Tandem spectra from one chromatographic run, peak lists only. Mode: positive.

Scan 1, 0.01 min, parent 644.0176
149.0601 -- 0.14
295.1940 -- 0.05
330.9571 -- 0.05
346.7975 -- 0.05
444.7663 -- 0.05
449.7925 -- 0.05
451.9137 -- 0.05
482.2279 -- 0.05
493.7654 -- 0.05
543.7790 -- 0.06
602.0213 -- 0.13
644.0091 -- 1.00

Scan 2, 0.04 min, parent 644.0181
149.0613 -- 0.12
150.0609 -- 0.05
329.9439 -- 0.05
395.9686 -- 0.04
468.9100 -- 0.06
490.0172 -- 0.04
582.0214 -- 0.04
602.0054 -- 0.05
644.0159 -- 1.00

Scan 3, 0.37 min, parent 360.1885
105.0341 -- 1.00
121.1048 -- 0.07
149.0605 -- 0.13
159.1142 -- 0.06
163.0772 -- 0.51
164.0852 -- 0.09
232.8479 -- 0.07

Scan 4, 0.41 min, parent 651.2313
206.9737 -- 0.06
332.9200 -- 0.05
337.1021 -- 1.00
338.1029 -- 0.26
378.1296 -- 0.06
598.9332 -- 0.09
622.0342 -- 0.11

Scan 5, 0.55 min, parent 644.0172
105.0316 -- 0.26
130.9613 -- 0.21
149.0583 -- 1.00
274.9388 -- 0.34
316.8784 -- 0.22
332.1672 -- 0.25
337.1161 -- 0.26
480.9586 -- 0.22
495.9961 -- 0.21
602.0142 -- 0.50

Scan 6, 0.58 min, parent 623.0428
269.9386 -- 0.04
287.9449 -- 0.05
289.9439 -- 0.06
290.9284 -- 0.04
291.9390 -- 0.06
309.9526 -- 0.04
329.9533 -- 0.04
331.9554 -- 0.10
351.9588 -- 0.09
353.9578 -- 0.05
371.9709 -- 0.04
373.9604 -- 0.04
393.9693 -- 0.22
413.9772 -- 0.17
415.9724 -- 0.14
455.9868 -- 0.22
457.9822 -- 0.07
475.9925 -- 0.23
477.9886 -- 0.40
478.9872 -- 0.05
540.0046 -- 1.00
541.0052 -- 0.13
558.0167 -- 0.30

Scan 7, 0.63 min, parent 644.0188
149.0602 -- 1.00
268.9743 -- 0.38
348.9124 -- 0.44
364.8423 -- 0.36
425.8301 -- 0.35
447.7674 -- 0.34
523.3792 -- 0.56
533.7838 -- 0.63
557.6368 -- 0.35

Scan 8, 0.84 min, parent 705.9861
137.9889 -- 0.05
274.9403 -- 0.04
393.9605 -- 0.05
430.1024 -- 0.05
437.9799 -- 0.10
439.1209 -- 0.05
518.0087 -- 0.05
519.9965 -- 0.10
540.0134 -- 0.05
562.0029 -- 0.09
565.2068 -- 0.06
567.7555 -- 0.09
575.0368 -- 0.05
576.0161 -- 0.07
582.0145 -- 0.12
590.7498 -- 0.06
602.0254 -- 1.00
603.0315 -- 0.18
615.9907 -- 0.05
619.9738 -- 0.06
622.0392 -- 0.12
623.0380 -- 0.05
626.0016 -- 0.04
642.0200 -- 0.08
643.9368 -- 0.05
644.0093 -- 0.26
645.0215 -- 0.07
649.9985 -- 0.05
657.9756 -- 0.05
668.0215 -- 0.06
668.8459 -- 0.07
670.0217 -- 0.07
685.9706 -- 0.06
688.0173 -- 0.11
690.0054 -- 0.29
705.9799 -- 0.67

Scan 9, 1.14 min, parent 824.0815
203.0527 -- 0.75
204.0593 -- 0.03
205.0692 -- 0.05
644.0112 -- 1.00
645.0142 -- 0.14
646.0087 -- 0.04

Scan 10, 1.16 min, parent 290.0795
98.9756 -- 0.18
99.0479 -- 0.21
116.9863 -- 0.18
127.0386 -- 0.30
128.0233 -- 0.20
129.0354 -- 0.13
131.0193 -- 0.13
137.0187 -- 0.12
140.0314 -- 0.15
146.0268 -- 0.13
149.0294 -- 0.17
152.0240 -- 0.16
153.0311 -- 0.19
155.0327 -- 0.32
156.0350 -- 0.17
158.0299 -- 0.18
158.9978 -- 0.36
161.0282 -- 0.28
162.0383 -- 0.13
166.0542 -- 0.10
170.0328 -- 0.23
170.9963 -- 0.17
177.0063 -- 0.45
182.0336 -- 0.45
182.9969 -- 0.12
189.0052 -- 0.10
191.0398 -- 0.83
192.0462 -- 0.22
192.9992 -- 0.12
200.0461 -- 1.00
202.0422 -- 0.13
209.0495 -- 0.11
219.0174 -- 0.50
220.0257 -- 0.10
231.0213 -- 0.20
237.0300 -- 0.27

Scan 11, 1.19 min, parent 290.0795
98.9747 -- 0.07
99.0297 -- 0.06
99.0441 -- 0.08
119.0173 -- 0.11
127.0391 -- 0.33
128.9881 -- 0.06
137.0217 -- 0.07
143.0284 -- 0.07
146.0233 -- 0.19
147.0305 -- 0.09
149.0303 -- 0.15
155.0278 -- 0.40
158.9980 -- 0.11
161.0280 -- 0.11
164.0340 -- 0.13
170.0338 -- 0.33
170.9958 -- 0.11
177.0053 -- 0.23
179.0379 -- 0.09
182.0338 -- 0.30
182.9921 -- 0.16
189.0051 -- 0.14
191.0378 -- 0.59
192.0476 -- 0.14
195.0167 -- 0.06
200.0451 -- 1.00
201.0060 -- 0.12
201.0530 -- 0.09
203.0508 -- 0.06
207.0118 -- 0.07
209.0504 -- 0.16
215.9867 -- 0.06
219.0199 -- 0.19
237.0260 -- 0.11
255.0336 -- 0.07
257.0561 -- 0.08

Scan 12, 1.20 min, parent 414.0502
127.0379 -- 0.19
161.9587 -- 0.38
162.9669 -- 0.20
173.9624 -- 0.22
174.9686 -- 0.25
175.9759 -- 0.14
179.9714 -- 0.28
185.9625 -- 1.00
186.9688 -- 0.60
187.9748 -- 0.27
191.9738 -- 0.20
197.9605 -- 0.36
198.9673 -- 0.22
199.9758 -- 0.39
203.9698 -- 0.43
204.9772 -- 0.24
207.9654 -- 0.15
209.9638 -- 0.35
211.9756 -- 0.37
215.9731 -- 0.73
227.9714 -- 0.57
228.9779 -- 0.28
233.9799 -- 0.65
234.9894 -- 0.27
235.9614 -- 0.18
239.9708 -- 0.22
246.9873 -- 0.19
251.9941 -- 0.20
257.9819 -- 0.15
261.9790 -- 0.14
275.9941 -- 0.77
287.9941 -- 0.37
294.0035 -- 0.43
306.0009 -- 0.27
321.9965 -- 0.52
324.0111 -- 0.26

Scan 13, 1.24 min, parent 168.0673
96.0484 -- 0.05
98.9763 -- 0.03
106.0315 -- 0.10
109.0680 -- 0.03
122.0259 -- 0.02
124.0394 -- 1.00
124.0858 -- 0.03
125.0064 -- 0.03
125.0426 -- 0.13
125.1064 -- 0.04
126.0442 -- 0.06
145.8396 -- 0.03
168.0673 -- 0.13

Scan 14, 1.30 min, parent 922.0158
302.0568 -- 0.05
305.0873 -- 0.08
365.1033 -- 0.05
415.9067 -- 0.07
499.0653 -- 0.05
532.3909 -- 0.05
541.9565 -- 0.05
558.0950 -- 0.07
580.9864 -- 0.05
699.0073 -- 0.05
789.9861 -- 0.10
908.8538 -- 0.04
922.0051 -- 1.00

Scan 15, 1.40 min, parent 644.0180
105.9809 -- 0.03
149.0580 -- 0.13
279.0229 -- 0.04
285.0257 -- 0.03
312.8422 -- 0.02
315.1265 -- 0.04
316.1183 -- 0.03
322.8325 -- 0.03
335.0739 -- 0.03
352.9533 -- 0.02
365.1375 -- 0.03
457.9969 -- 0.03
481.4413 -- 0.03
488.8347 -- 0.02
522.0172 -- 0.03
536.2125 -- 0.04
602.0037 -- 0.03
602.0510 -- 0.04
644.0085 -- 1.00

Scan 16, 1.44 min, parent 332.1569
105.0341 -- 0.37
106.0384 -- 0.03
149.0595 -- 1.00
150.0594 -- 0.14
223.0535 -- 0.02

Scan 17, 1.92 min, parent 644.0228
149.0611 -- 1.00
376.3905 -- 0.42
399.9696 -- 0.36
479.8307 -- 0.43
622.0052 -- 0.47

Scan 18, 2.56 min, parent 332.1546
105.0334 -- 0.29
106.0307 -- 0.06
125.0929 -- 0.02
149.0601 -- 1.00
149.1099 -- 0.02
150.0622 -- 0.13
205.9353 -- 0.02
233.2107 -- 0.02
315.8887 -- 0.02
321.1709 -- 0.02

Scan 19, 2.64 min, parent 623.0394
269.9379 -- 0.04
289.9428 -- 0.06
290.9276 -- 0.04
291.9377 -- 0.04
311.9460 -- 0.04
329.9572 -- 0.04
331.9524 -- 0.10
351.9596 -- 0.08
353.9543 -- 0.04
373.9657 -- 0.04
393.9699 -- 0.21
395.9650 -- 0.04
413.9755 -- 0.15
415.9726 -- 0.13
455.9883 -- 0.17
457.9822 -- 0.07
475.9929 -- 0.19
477.9878 -- 0.32
478.9811 -- 0.04
540.0048 -- 0.93
541.0064 -- 0.11
558.0169 -- 0.30
623.0308 -- 1.00

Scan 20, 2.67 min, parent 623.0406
287.9540 -- 0.04
289.9413 -- 0.05
331.9581 -- 0.10
351.9575 -- 0.05
353.9564 -- 0.04
373.9627 -- 0.04
393.9716 -- 0.15
395.9692 -- 0.04
413.9823 -- 0.10
415.9727 -- 0.11
455.9895 -- 0.15
457.9872 -- 0.05
475.9969 -- 0.15
477.9887 -- 0.29
478.9863 -- 0.05
540.0089 -- 0.71
541.0154 -- 0.12
558.0192 -- 0.23
623.0345 -- 1.00

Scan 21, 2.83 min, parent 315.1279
105.0328 -- 0.34
106.0391 -- 0.09
131.9826 -- 0.07
148.0913 -- 0.06
149.0613 -- 1.00
149.1041 -- 0.08
150.0617 -- 0.14
175.0793 -- 0.05
201.1076 -- 0.05
240.8830 -- 0.06
262.2369 -- 0.06
269.0213 -- 0.07
276.9991 -- 0.05
289.0799 -- 0.05

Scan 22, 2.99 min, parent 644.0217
140.0668 -- 1.00
295.0204 -- 0.85
342.9217 -- 0.84
374.9417 -- 0.91
388.0716 -- 0.90
408.7609 -- 0.89
431.8046 -- 1.00
455.1966 -- 0.82
481.8413 -- 0.82
575.0054 -- 0.91
585.6873 -- 0.85

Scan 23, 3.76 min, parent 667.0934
393.9664 -- 0.03
415.9780 -- 0.03
477.9848 -- 0.06
540.0159 -- 0.11
540.9942 -- 0.02
541.0336 -- 0.02
558.0255 -- 0.03
622.0316 -- 1.00
623.0311 -- 0.17
624.0201 -- 0.02
624.0673 -- 0.02

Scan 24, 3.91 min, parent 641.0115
210.9353 -- 0.36
424.8575 -- 0.44
477.0018 -- 0.43
482.0055 -- 0.44
517.7997 -- 0.41
535.7780 -- 0.38
602.0286 -- 1.00

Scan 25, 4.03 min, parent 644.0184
149.0618 -- 0.17
289.0599 -- 0.03
289.9352 -- 0.05
400.0772 -- 0.04
460.0236 -- 0.03
510.6997 -- 0.03
562.7880 -- 0.03
602.0317 -- 0.11
637.9702 -- 0.04
644.0112 -- 1.00

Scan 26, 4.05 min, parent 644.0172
149.0587 -- 1.00
337.0892 -- 0.31
342.9598 -- 0.37
397.8770 -- 0.41
453.0788 -- 0.25
475.9834 -- 0.41
505.8484 -- 0.31
534.7802 -- 0.27
538.0172 -- 0.36
591.8230 -- 0.29
602.0350 -- 0.48
624.9667 -- 0.28

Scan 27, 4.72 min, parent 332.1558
105.0334 -- 0.22
106.0346 -- 0.02
106.0672 -- 0.02
149.0600 -- 1.00
150.0634 -- 0.13
188.8725 -- 0.02
213.9473 -- 0.02
219.0582 -- 0.02
248.8269 -- 0.02
293.8941 -- 0.02

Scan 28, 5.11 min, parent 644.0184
149.0229 -- 0.03
149.0585 -- 0.15
211.9548 -- 0.03
328.9906 -- 0.03
377.2908 -- 0.04
584.7738 -- 0.04
602.0208 -- 0.05
644.0142 -- 1.00

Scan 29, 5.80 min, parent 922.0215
195.0680 -- 0.49
262.9992 -- 0.48
299.8936 -- 0.47
303.2172 -- 0.58
319.8523 -- 0.42
322.8879 -- 0.50
338.1135 -- 0.57
494.7775 -- 0.40
520.8248 -- 0.40
585.8312 -- 0.45
622.0342 -- 1.00
644.0207 -- 0.99
752.6169 -- 0.40
782.6609 -- 0.58

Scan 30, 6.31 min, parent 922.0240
305.2473 -- 0.05
333.8423 -- 0.05
712.5732 -- 0.07
852.5013 -- 0.04
922.0112 -- 1.00

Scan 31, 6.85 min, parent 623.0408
287.9482 -- 0.04
289.9427 -- 0.07
291.9372 -- 0.04
329.9558 -- 0.03
331.9529 -- 0.09
351.9573 -- 0.05
373.9612 -- 0.04
393.9706 -- 0.17
395.9666 -- 0.04
413.9759 -- 0.12
415.9712 -- 0.11
455.9839 -- 0.15
457.9828 -- 0.06
475.9937 -- 0.18
477.9919 -- 0.26
478.9791 -- 0.05
540.0065 -- 0.79
541.0065 -- 0.10
558.0182 -- 0.21
559.0200 -- 0.04
623.0322 -- 1.00

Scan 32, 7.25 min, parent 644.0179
149.0558 -- 0.07
302.8032 -- 0.05
316.8734 -- 0.05
331.1719 -- 0.04
338.8575 -- 0.05
365.1319 -- 0.05
393.9776 -- 0.05
438.9351 -- 0.05
478.7701 -- 0.05
507.8452 -- 0.06
542.8802 -- 0.04
558.0068 -- 0.04
562.8403 -- 0.04
602.0519 -- 0.05
606.6679 -- 0.05
617.9705 -- 0.04
622.6949 -- 0.04
644.0138 -- 1.00

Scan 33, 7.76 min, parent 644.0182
149.0553 -- 0.06
165.0111 -- 0.07
189.0108 -- 0.06
212.9833 -- 0.08
254.0835 -- 0.05
287.9701 -- 0.06
337.0750 -- 0.07
381.0026 -- 0.05
385.1183 -- 0.07
407.0562 -- 0.07
442.7525 -- 0.05
443.1893 -- 0.05
444.6767 -- 0.07
474.9417 -- 0.07
517.9888 -- 0.08
573.8633 -- 0.08
582.0042 -- 0.05
582.7882 -- 0.06
602.0148 -- 0.20
604.0411 -- 0.06
606.8076 -- 0.09
642.2236 -- 0.07
644.0127 -- 1.00

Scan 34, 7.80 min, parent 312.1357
95.0859 -- 0.13
105.0302 -- 0.16
119.0376 -- 0.05
149.0592 -- 0.37
162.0754 -- 0.36
164.9994 -- 0.07
172.9853 -- 0.06
177.0967 -- 0.06
180.0065 -- 0.07
180.0883 -- 1.00
181.0957 -- 0.14
183.9148 -- 0.05
193.1322 -- 0.06
197.0168 -- 0.07
203.9434 -- 0.08
208.9398 -- 0.08
208.9868 -- 0.06
215.0187 -- 0.07
217.0864 -- 0.08
238.1297 -- 0.06
241.1168 -- 0.07
249.1628 -- 0.07
265.1922 -- 0.05
272.1638 -- 0.05
282.9539 -- 0.06
294.1653 -- 0.06

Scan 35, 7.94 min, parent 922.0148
124.0728 -- 0.05
287.1652 -- 0.05
431.2209 -- 0.05
547.9647 -- 0.05
608.9728 -- 0.05
622.0161 -- 0.10
639.0263 -- 0.08
642.8878 -- 0.04
644.0074 -- 0.07
673.8380 -- 0.04
731.6443 -- 0.05
734.7498 -- 0.07
789.9941 -- 0.06
922.0080 -- 1.00

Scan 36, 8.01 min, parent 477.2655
115.0401 -- 0.05
116.9919 -- 0.06
121.0267 -- 0.06
130.0689 -- 0.05
139.9986 -- 0.05
145.1059 -- 0.08
153.0516 -- 0.05
169.0733 -- 0.06
178.0980 -- 0.05
181.1207 -- 0.05
219.1026 -- 0.07
233.0684 -- 0.11
237.1117 -- 0.09
239.1385 -- 0.06
242.0255 -- 0.06
243.1314 -- 0.05
250.0642 -- 0.06
277.1593 -- 0.09
294.1685 -- 0.20
295.1683 -- 0.10
298.1680 -- 0.06
312.1758 -- 0.09
312.2349 -- 0.05
324.8637 -- 0.06
386.2022 -- 0.08
414.1946 -- 0.09
418.1638 -- 0.05
418.2051 -- 0.08
419.1962 -- 0.15
430.1854 -- 0.10
432.2050 -- 1.00
433.2054 -- 0.12
434.1972 -- 0.07
472.1255 -- 0.05
475.2435 -- 0.08
477.2612 -- 0.66

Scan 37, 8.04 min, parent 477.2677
96.9965 -- 0.05
110.0607 -- 0.07
115.0402 -- 0.08
119.0847 -- 0.05
127.0361 -- 0.06
149.0654 -- 0.05
153.1142 -- 0.06
161.0913 -- 0.07
164.1218 -- 0.05
177.0576 -- 0.05
181.1173 -- 0.05
191.0707 -- 0.06
191.1050 -- 0.05
191.1229 -- 0.05
194.1129 -- 0.05
219.0631 -- 0.07
219.1042 -- 0.07
233.0798 -- 0.06
251.0972 -- 0.05
270.1067 -- 0.06
276.1653 -- 0.11
280.0886 -- 0.05
294.1688 -- 0.27
295.1615 -- 0.05
312.1819 -- 0.07
321.2135 -- 0.05
339.1161 -- 0.04
361.6888 -- 0.06
386.2106 -- 0.09
388.2095 -- 0.06
414.1938 -- 0.08
430.1958 -- 0.05
432.2067 -- 1.00
433.2060 -- 0.20
434.2144 -- 0.07
477.2609 -- 0.78

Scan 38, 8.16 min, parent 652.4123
147.0761 -- 0.16
160.0550 -- 0.03
162.0151 -- 0.02
169.1365 -- 0.04
185.1615 -- 0.07
197.1288 -- 0.10
198.1279 -- 0.04
213.1627 -- 0.07
226.1091 -- 0.03
227.0690 -- 0.03
227.1048 -- 0.05
244.1287 -- 0.57
245.1343 -- 0.07
246.1312 -- 0.03
277.0617 -- 0.03
281.0551 -- 0.03
289.9767 -- 0.04
310.2103 -- 0.09
331.0875 -- 0.03
337.1046 -- 1.00
338.1044 -- 0.24
339.1069 -- 0.04
350.9548 -- 0.03
352.0587 -- 0.02
364.9300 -- 0.02
379.0807 -- 0.02
411.1242 -- 0.02
440.2525 -- 0.06
460.1003 -- 0.02
462.0998 -- 0.03
501.0544 -- 0.02
511.0331 -- 0.03
602.0183 -- 0.03
615.9105 -- 0.03
622.0245 -- 0.03
623.0236 -- 0.03

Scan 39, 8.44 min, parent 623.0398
125.9911 -- 0.06
245.9396 -- 0.04
269.9368 -- 0.04
287.9462 -- 0.04
289.9452 -- 0.05
290.9288 -- 0.04
311.9454 -- 0.04
329.9597 -- 0.04
331.9539 -- 0.15
349.9638 -- 0.04
351.9597 -- 0.10
353.9550 -- 0.05
373.9641 -- 0.04
393.9700 -- 0.22
395.9694 -- 0.04
413.9759 -- 0.12
415.9726 -- 0.12
455.9863 -- 0.19
457.9821 -- 0.05
475.9964 -- 0.26
477.9893 -- 0.33
478.9881 -- 0.06
540.0074 -- 0.97
541.0089 -- 0.12
558.0159 -- 0.29
559.0181 -- 0.06
623.0309 -- 1.00

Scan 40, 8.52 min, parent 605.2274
102.1001 -- 0.03
137.0591 -- 0.03
149.0612 -- 0.02
167.0692 -- 0.03
180.1073 -- 0.03
197.0805 -- 0.02
199.0726 -- 0.03
207.0621 -- 0.03
207.1384 -- 0.03
221.0730 -- 0.04
249.1155 -- 0.07
250.1127 -- 0.13
251.1146 -- 0.03
276.0325 -- 0.03
279.1893 -- 0.03
283.1007 -- 0.02
299.0198 -- 0.03
300.3208 -- 0.02
310.1124 -- 0.03
317.1206 -- 0.02
334.9748 -- 0.03
338.1112 -- 0.03
338.9868 -- 0.03
349.0529 -- 0.03
356.0588 -- 0.03
365.1340 -- 0.02
379.0128 -- 0.02
383.0331 -- 0.03
395.1512 -- 0.02
399.0757 -- 0.03
405.1811 -- 0.03
425.1629 -- 0.03
430.3583 -- 0.02
488.1454 -- 0.04
589.1734 -- 0.03
605.2239 -- 1.00

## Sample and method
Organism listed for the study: Colostethus panamansis
MS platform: maXis
Study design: Bacterial isolates cultured from the skin of Panamanian rocket frogs were extracted and profiled by LC-MS/MS to map metabolites onto a 3D frog model. Isolates come from dorsal and ventral body regions of four frogs. Controls include an R2A medium blank and pure compounds.
Sample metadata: extract: ethyl acetate; setting: dorsal skin; medium: R2A broth
Dataset: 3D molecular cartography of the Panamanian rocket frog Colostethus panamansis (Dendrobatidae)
